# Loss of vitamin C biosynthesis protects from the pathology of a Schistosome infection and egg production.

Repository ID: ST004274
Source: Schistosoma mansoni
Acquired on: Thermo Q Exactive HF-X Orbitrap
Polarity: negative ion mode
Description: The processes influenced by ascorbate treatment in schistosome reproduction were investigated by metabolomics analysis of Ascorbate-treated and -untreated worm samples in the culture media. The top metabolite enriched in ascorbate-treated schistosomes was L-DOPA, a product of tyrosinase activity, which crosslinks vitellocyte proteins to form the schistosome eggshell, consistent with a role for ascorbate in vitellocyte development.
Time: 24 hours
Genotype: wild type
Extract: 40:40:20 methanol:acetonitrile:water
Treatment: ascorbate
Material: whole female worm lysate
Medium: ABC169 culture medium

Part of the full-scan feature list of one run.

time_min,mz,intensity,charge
4.27,259.076,1.7e5,-
4.27,262.955,1.6e5,-
4.29,255.230,2.3e5,-
4.29,513.155,1.1e5,-
4.29,283.261,1.0e5,-
4.31,87.009,2.6e6,-
4.31,507.235,1.2e5,2
4.31,165.067,1.0e5,-
4.33,155.002,2.3e6,-
4.33,112.052,1.8e6,-
4.33,82.954,9.8e5,-
4.33,84.951,2.5e5,-
4.33,109.041,1.5e5,-
4.33,291.013,1.3e5,-
4.33,328.188,1.0e5,-
4.33,141.049,1.0e5,-
4.35,115.040,1.5e6,-
4.35,129.019,1.4e6,1
4.35,103.040,1.0e6,-
4.35,132.868,4.5e5,-
4.35,134.865,2.6e5,-
4.35,161.046,2.5e5,-
4.35,79.957,2.5e5,-
4.35,95.952,1.4e5,-
4.35,284.992,9.1e4,-
4.36,73.030,2.1e6,1
4.36,378.242,1.2e5,-
4.38,215.006,5.2e5,-
4.38,110.958,1.1e5,-
4.38,184.062,9.8e4,-
4.40,129.039,2.1e5,-
4.40,134.866,1.6e5,-
4.40,151.040,1.5e5,-
4.42,201.125,1.3e6,1
4.42,227.104,9.8e5,1
4.42,151.061,5.1e5,-
4.42,75.009,4.5e5,-
4.42,138.056,1.5e5,-
4.42,207.089,1.1e5,-
4.42,203.073,1.0e5,-
4.44,225.401,1.1e5,-
4.44,301.131,1.1e5,-
4.44,232.979,9.2e4,-
4.46,74.025,2.1e5,-
4.48,155.002,2.2e6,-
4.48,255.078,1.1e5,-
4.50,303.084,3.2e5,-
4.50,200.002,1.7e5,-
4.50,140.035,1.3e5,-
4.50,105.019,9.6e4,-
4.52,122.025,7.5e5,1
4.52,195.087,1.2e5,-
4.52,159.030,1.1e5,-
4.54,101.061,2.7e6,-
4.54,200.057,1.2e5,-
4.56,115.040,1.6e6,1
4.56,279.039,6.1e5,1
4.56,111.020,4.8e5,-
4.56,110.025,3.3e5,-
4.57,164.072,1.6e6,-
4.57,118.051,2.1e5,-
4.57,188.112,2.0e5,-
4.57,306.058,1.9e5,-
4.57,431.178,1.2e5,-
4.59,168.989,1.7e6,-
4.59,136.034,2.5e5,-
4.59,213.125,1.8e5,-
4.59,251.104,1.7e5,-
4.59,245.029,1.0e5,-
4.61,197.007,2.4e5,-
4.61,331.078,1.9e5,-
4.61,140.986,1.6e5,-
4.61,127.001,1.4e5,-
4.61,261.025,1.2e5,-
4.61,184.986,1.1e5,-
4.63,115.040,1.9e6,-
4.63,169.012,6.1e5,1
4.63,190.994,1.4e5,-
4.63,105.019,1.4e5,-
4.63,204.088,1.1e5,-
4.63,245.078,1.0e5,-
4.63,100.004,9.8e4,-
4.65,142.998,7.9e5,-
4.65,141.019,1.5e5,-
4.65,206.968,1.2e5,-
4.67,155.119,9.9e4,-
4.67,157.013,9.2e4,-
4.69,173.093,8.3e5,1
4.69,87.024,5.2e5,-
4.69,221.093,2.2e5,-
4.69,397.156,1.3e5,-
4.69,211.056,1.2e5,-
4.69,155.083,1.2e5,-
4.71,219.081,2.2e5,-
4.71,86.025,1.7e5,-
4.71,94.972,1.4e5,-
4.71,197.040,1.4e5,-
4.73,142.998,9.5e5,-
4.73,233.017,5.8e5,-
4.73,92.975,3.9e5,-
